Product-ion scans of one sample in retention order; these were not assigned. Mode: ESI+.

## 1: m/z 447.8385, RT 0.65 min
140.068:100 156.042:59 257.147:13 184.011:12 199.985:11 185.960:8 135.977:7 169.986:7 112.896:6 141.072:5 96.922:4 271.064:4 120.003:4 158.040:4 331.008:4 157.046:3 258.094:2 215.959:2 114.893:2 74.097:2

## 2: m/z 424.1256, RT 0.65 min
140.068:100 156.042:94 112.896:23 114.893:17 120.003:15 169.986:10 185.960:9 184.011:9 271.064:8 141.072:8 96.922:7 135.977:7 157.046:6 158.040:5 180.894:4 151.951:4 98.919:4 134.019:4 160.035:3 74.097:3 104.107:3 187.957:3 80.948:3 201.933:2 59.061:2 257.147:2

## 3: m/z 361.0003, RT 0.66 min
156.042:100 140.068:81 185.960:20 112.896:18 214.006:14 169.986:13 199.985:10 120.003:9 96.922:7 141.072:7 184.011:7 98.919:5 303.140:4 229.980:4 114.893:3 157.046:3 80.948:3 293.111:3 287.038:3 74.097:3 187.957:2 361.003:2

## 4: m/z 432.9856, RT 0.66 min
140.068:100 156.042:61 257.147:20 169.986:15 184.011:15 112.896:13 185.960:13 199.985:10 141.072:7 201.934:6 271.064:5 316.984:4 96.922:4 80.948:3 114.893:3 120.003:3 375.027:2 258.150:2 135.977:2 157.046:2 196.868:2

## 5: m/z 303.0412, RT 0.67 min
156.042:100 140.068:39 120.003:20 185.960:18 112.896:17 80.948:8 141.072:8 184.011:6 98.919:5 114.893:5 169.986:4 164.920:4 241.235:4 187.957:4 204.071:3 96.922:3 186.061:2 157.046:2

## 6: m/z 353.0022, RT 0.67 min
140.068:100 118.086:26 120.003:15 169.986:13 156.042:11 214.006:8 80.948:5 184.011:5 98.919:4 96.922:4 104.107:4 295.108:4 280.091:3 112.896:3 141.072:3 90.977:3 293.112:3 221.018:3 296.066:3 235.165:2 59.061:2 164.920:2

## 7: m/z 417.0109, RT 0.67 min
140.068:100 156.042:23 185.960:16 96.922:13 184.011:12 169.986:12 112.896:8 271.064:8 135.977:5 114.893:4 120.003:4 141.072:3 280.092:3 300.988:2 180.894:2 158.040:2 201.934:2 221.019:2

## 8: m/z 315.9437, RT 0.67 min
140.068:100 257.147:20 199.985:12 169.986:11 156.042:9 184.011:8 141.072:6 258.150:3 80.948:3 104.107:3 120.003:3 185.960:3 96.922:2

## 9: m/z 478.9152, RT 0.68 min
156.042:100 140.068:86 185.960:15 112.896:14 184.011:9 199.985:9 169.986:8 257.147:6 158.040:6 114.893:5 141.072:5 120.003:5 157.046:5 96.922:4 287.037:3 271.064:3 361.003:3 135.977:3 74.097:3 98.920:2 201.934:2 215.959:2 187.957:2

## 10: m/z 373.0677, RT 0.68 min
140.068:100 257.147:23 184.011:19 199.985:16 156.042:11 80.948:9 169.986:7 120.003:6 196.868:5 112.896:4 141.072:4 158.040:3 82.945:3 114.893:2 198.863:2 96.922:2

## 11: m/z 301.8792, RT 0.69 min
140.068:100 185.960:25 184.011:24 156.042:22 240.232:14 169.986:13 112.896:9 96.922:6 141.072:6 80.948:5 120.003:3 162.029:3 241.235:2 74.097:2

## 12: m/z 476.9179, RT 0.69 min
140.068:100 156.042:99 185.960:17 112.896:12 169.986:9 184.011:9 271.064:7 257.147:7 96.922:7 141.072:5 135.977:5 157.046:5 120.003:4 199.985:4 114.893:4 287.038:4 74.097:3 158.040:3 361.003:3 98.919:2

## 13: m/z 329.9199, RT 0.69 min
140.068:100 156.042:99 271.064:54 184.011:27 96.922:14 153.991:14 80.948:10 135.977:9 98.984:8 214.006:8 257.147:7 272.067:7 268.263:5 98.919:5 114.893:5 271.964:4 213.926:4 141.072:4 169.986:4 120.003:3 157.046:3 74.097:3 199.985:2 112.896:2

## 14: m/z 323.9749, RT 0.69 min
140.068:100 156.042:11 80.948:11 184.011:10 169.986:8 120.003:8 265.072:5 118.086:5 257.147:5 287.038:5 112.896:3 141.072:3 82.945:3 96.922:3 149.993:3 185.959:3 135.977:3 214.006:2

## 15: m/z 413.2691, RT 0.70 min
140.068:100 156.042:38 120.003:11 413.266:11 112.896:10 169.986:10 301.141:8 104.107:7 164.921:7 141.072:6 199.985:6 96.922:5 184.011:4 180.894:4 185.959:3 135.977:3 296.066:3 80.948:3 114.893:3 189.016:3 295.108:3 236.992:2 74.097:2 280.092:2

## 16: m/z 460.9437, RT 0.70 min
140.068:100 156.042:48 112.896:10 169.986:9 257.147:7 271.064:5 184.011:5 96.922:5 141.072:5 135.977:4 287.038:4 120.003:4 185.960:3 114.893:3 158.040:2 74.097:2 196.868:2

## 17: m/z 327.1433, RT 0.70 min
59.061:100 140.068:93 156.042:63 180.894:56 98.985:55 153.991:37 112.896:36 120.003:36 80.948:32 96.922:27 82.945:26 114.893:24 169.986:21 141.072:19 135.977:15 199.985:13 201.934:12 164.920:10 151.951:8 104.107:8 174.992:7 196.868:6 134.019:6 196.021:6 158.040:6 98.919:5 185.959:4 269.040:4

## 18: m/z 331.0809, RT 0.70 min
140.068:100 156.042:50 184.011:43 271.064:16 96.922:14 257.147:13 80.948:8 169.986:7 199.985:5 98.919:4 112.896:4 157.046:4 141.072:3 158.040:3 98.985:3 213.926:3 214.006:2 120.003:2

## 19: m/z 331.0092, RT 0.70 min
140.068:100 156.042:50 184.011:45 271.064:17 257.147:14 96.922:13 80.948:8 169.986:8 199.985:6 98.919:5 98.985:4 141.072:4 112.896:4 157.046:4 213.926:3 272.067:3 158.040:3 120.003:2 214.006:2

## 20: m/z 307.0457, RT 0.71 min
271.064:100 140.068:61 112.896:29 174.039:27 249.082:16 180.894:15 156.042:15 96.922:12 80.948:12 175.002:12 267.080:11 114.893:10 134.019:10 120.003:8 191.040:8 160.035:6 169.986:6 141.072:5 272.067:5 214.948:5 118.086:4 164.920:4 190.051:4 82.945:4 151.951:3 135.977:3 176.065:2

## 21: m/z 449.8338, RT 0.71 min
140.068:100 156.042:69 59.061:17 185.960:13 257.147:12 112.896:8 120.003:7 184.011:7 201.934:6 141.072:6 169.986:5 199.985:5 158.040:5 96.922:3 157.046:3 135.977:3 114.893:2 215.959:2 74.097:2

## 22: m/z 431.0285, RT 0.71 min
140.068:100 156.042:24 257.147:17 184.011:9 199.985:7 120.003:5 112.896:5 141.072:4 80.948:3 196.868:3 158.040:3 185.959:3 169.986:3 271.064:2 135.977:2 114.893:2

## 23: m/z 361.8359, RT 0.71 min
140.068:100 156.042:91 185.960:35 112.896:20 120.003:15 169.986:12 96.922:8 184.011:8 214.006:8 199.985:7 303.140:7 157.046:6 98.919:5 114.893:5 141.072:5 187.957:4 293.111:4 80.948:4 158.040:4 229.980:3 74.097:3 287.038:3 303.011:2 304.143:2 135.977:2

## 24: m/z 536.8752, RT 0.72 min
156.042:100 140.068:98 112.896:12 185.960:11 257.147:8 199.985:7 271.064:6 287.038:6 141.072:6 158.040:5 157.046:5 184.011:5 114.893:5 120.003:4 169.986:4 135.977:4 96.922:4 74.097:3 104.107:3 201.934:3 235.056:2

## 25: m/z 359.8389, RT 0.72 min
140.068:100 156.042:47 185.960:33 184.011:18 169.986:15 112.896:12 96.922:12 120.003:6 141.072:5 80.948:4 135.977:3 214.006:3 98.919:2 74.097:2 158.040:2 164.920:2

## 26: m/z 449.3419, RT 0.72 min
140.068:100 156.042:64 59.061:18 185.960:15 257.147:15 112.896:9 184.011:8 199.985:6 141.072:6 201.934:6 120.003:6 96.922:5 158.040:5 169.986:5 157.046:3 135.977:3 271.064:3 215.959:2 114.893:2 98.919:2 74.097:2

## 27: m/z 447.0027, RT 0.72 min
140.068:100 156.042:53 257.147:12 184.011:8 199.985:6 271.064:5 135.977:5 141.072:4 96.922:4 268.263:4 169.986:4 158.040:3 112.896:3 331.007:3 157.046:3 185.959:3 118.086:2 235.057:2 120.003:2 114.893:2 219.082:2

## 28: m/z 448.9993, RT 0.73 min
140.068:100 156.042:48 257.147:14 59.061:11 185.960:11 199.985:8 184.011:7 112.896:6 141.071:6 169.986:5 120.003:5 201.933:4 158.040:4 96.922:4 271.064:3 157.045:3 332.167:2 135.977:2 331.008:2 235.057:2 258.094:2

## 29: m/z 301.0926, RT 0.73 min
140.068:100 240.232:16 169.986:13 185.960:10 184.011:10 96.922:5 162.029:4 112.896:3 135.977:3 141.072:3

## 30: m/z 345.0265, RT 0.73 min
140.068:100 156.042:18 287.038:13 184.011:12 169.986:11 271.064:10 96.922:6 118.086:5 141.072:4 112.896:4 227.223:4 219.083:3 120.003:3 214.006:2 197.101:2

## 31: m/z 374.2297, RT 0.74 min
140.068:100 169.986:38 156.042:34 257.147:28 169.133:24 199.985:14 118.086:13 219.083:13 184.011:9 257.233:8 185.960:8 120.003:7 112.896:6 141.072:5 235.056:4 227.100:3 258.150:3 104.107:3 96.922:2 141.138:2 135.977:2 249.082:2

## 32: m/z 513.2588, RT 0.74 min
140.068:100 156.042:79 279.095:37 396.174:37 280.093:20 112.896:9 219.083:8 257.147:7 249.082:7 169.986:6 158.040:6 135.977:6 185.960:6 235.057:6 271.064:5 104.107:5 287.038:5 265.055:5 141.072:5 184.011:4 120.003:4 221.019:4 114.893:4 396.077:4 397.175:3 201.934:3 96.922:3 157.046:3

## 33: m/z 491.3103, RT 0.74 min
140.068:100 257.147:89 156.042:42 184.011:9 185.960:7 287.038:7 169.986:6 199.985:5 258.150:5 219.083:5 112.896:5 271.064:5 141.072:4 201.934:3 135.977:3

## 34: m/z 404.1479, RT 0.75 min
140.068:100 156.042:88 257.147:24 199.985:9 265.056:7 271.064:6 184.011:5 169.986:5 171.149:5 141.072:5 219.083:5 346.084:5 118.086:4 185.960:4 287.037:4 287.244:3 235.057:3 112.896:3 229.980:3 157.046:3 135.977:2

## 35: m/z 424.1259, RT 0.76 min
140.068:100 156.042:50 219.083:30 249.082:19 184.011:12 235.057:8 160.034:7 141.072:5 271.064:5 175.119:4 120.003:3 135.977:3 157.046:3 148.034:2 257.147:2 250.086:2 134.019:2 169.986:2 158.040:2 263.098:2 197.101:2

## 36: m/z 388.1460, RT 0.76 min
140.068:100 249.082:34 156.042:22 184.011:9 160.034:6 257.147:5 134.019:5 271.064:4 219.083:3 299.061:3 241.116:3 141.072:3 214.006:3 199.985:2

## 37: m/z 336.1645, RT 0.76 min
140.068:100 197.101:21 179.090:15 116.071:7 219.083:6 104.071:5 247.060:4 218.138:3 118.086:3 184.011:3 156.042:3 180.074:3 141.072:3 138.052:3 276.095:2 219.132:2

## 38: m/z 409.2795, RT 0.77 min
118.086:100 271.064:48 175.119:38 140.068:23 156.042:8 292.198:6 141.072:5 184.011:4 235.165:3 160.034:3 219.082:2 119.090:2

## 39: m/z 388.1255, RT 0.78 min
249.082:100 140.068:71 160.034:18 184.011:14 134.019:12 299.061:9 156.042:6 241.116:5 138.052:4 250.085:3 273.046:3 232.056:3 263.098:3 162.029:3 267.080:2 214.006:2 118.086:2 257.147:2

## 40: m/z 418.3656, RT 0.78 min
271.064:100 240.232:85 140.068:71 118.086:54 301.285:33 257.147:18 169.986:16 156.042:10 279.095:9 272.067:8 287.037:8 241.235:7 176.008:5 164.008:5 280.094:4 279.070:3 199.985:3 302.288:3 104.107:3 141.072:3 329.056:3 221.018:3 184.011:2

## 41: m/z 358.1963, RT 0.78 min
241.116:100 140.068:89 249.082:53 219.083:45 138.052:30 241.153:27 126.053:17 184.011:11 216.123:9 143.094:8 160.034:8 269.041:8 267.080:8 134.019:7 123.117:6 202.107:5 118.086:5 316.087:5 70.066:5 175.119:4 116.071:4 358.193:4 242.118:4 74.097:3 273.129:3 250.154:3 84.081:3 243.026:3

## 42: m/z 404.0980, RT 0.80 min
265.056:100 156.042:38 140.068:29 199.985:25 176.008:11 168.077:9 149.993:9 257.090:8 257.147:8 118.086:8 249.082:7 127.032:6 175.119:5 271.064:5 288.203:4 266.059:4 129.028:4 283.054:4 315.036:3 140.047:3 129.102:3 202.064:3 160.034:3 169.985:3 86.097:2 241.116:2 248.030:2 404.104:2

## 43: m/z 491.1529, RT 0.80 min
287.038:100 227.100:71 140.068:27 184.011:10 162.029:10 366.125:8 277.080:6 271.064:5 156.042:5 376.073:5 288.041:4 402.090:4 228.103:4 295.090:4 257.146:3 265.057:3 118.086:2 272.067:2 116.071:2 205.119:2

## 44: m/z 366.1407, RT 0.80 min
227.100:100 140.068:53 277.080:15 162.029:9 295.090:9 138.053:9 228.103:4 210.074:3 251.065:3 269.075:3 249.082:2

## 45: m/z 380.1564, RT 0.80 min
241.116:100 175.119:50 138.052:35 271.064:26 140.068:26 126.053:19 277.080:8 263.097:8 265.080:7 283.090:6 160.034:6 176.123:4 148.034:4 70.066:4 271.033:4 295.090:3 118.086:3 242.119:3 116.071:3 249.082:3 60.056:3 219.083:2

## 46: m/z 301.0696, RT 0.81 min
162.029:100 240.232:73 140.068:41 130.003:12 259.114:7 287.040:5 241.236:5 192.024:4 260.116:3 86.097:2 70.066:2 261.076:2 269.030:2

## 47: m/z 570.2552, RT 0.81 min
227.100:100 366.126:44 277.080:23 295.090:17 184.011:10 241.116:9 410.091:9 140.068:6 367.129:6 271.064:5 432.085:5 162.029:5 70.066:5 228.103:4 366.977:3 249.082:3 342.149:3 278.082:2 269.075:2 431.198:2 116.071:2 251.065:2

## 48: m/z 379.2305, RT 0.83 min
175.119:100 241.116:52 138.052:16 126.053:9 277.080:5 70.066:4 265.080:4 116.071:4 283.089:4 271.062:3 60.056:3 271.030:3 295.092:3 140.068:3 158.092:3 118.086:2 270.031:2 66.966:2

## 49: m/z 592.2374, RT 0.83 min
249.082:100 388.109:21 453.181:19 299.062:14 364.132:11 184.011:10 471.179:6 227.100:5 267.080:5 406.107:4 338.117:4 160.035:4 250.085:4 241.116:4 271.064:4 205.118:3 263.097:3 116.071:3 140.068:3 129.103:3 70.066:3 273.045:3 454.185:3 400.141:2 134.019:2 389.111:2 432.085:2 175.119:2

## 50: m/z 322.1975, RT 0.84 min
118.086:100 184.011:16 175.119:15 204.123:6 70.066:4 84.081:3 119.090:3 262.994:3 129.102:3 127.032:3 291.011:2

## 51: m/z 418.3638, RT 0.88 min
240.232:100 118.086:64 301.285:41 271.028:19 140.047:13 241.235:7 70.066:5 148.060:5 86.097:4 302.288:4 129.102:3 58.066:3 271.063:2 84.081:2

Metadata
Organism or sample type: Bathymodiolus puteoserpentis
Instrument: Q Exactive
Preparation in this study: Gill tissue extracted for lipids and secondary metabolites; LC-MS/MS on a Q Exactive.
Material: gill tissue
Project: Bathymodiolus comp
Tags: metabolomics
Repository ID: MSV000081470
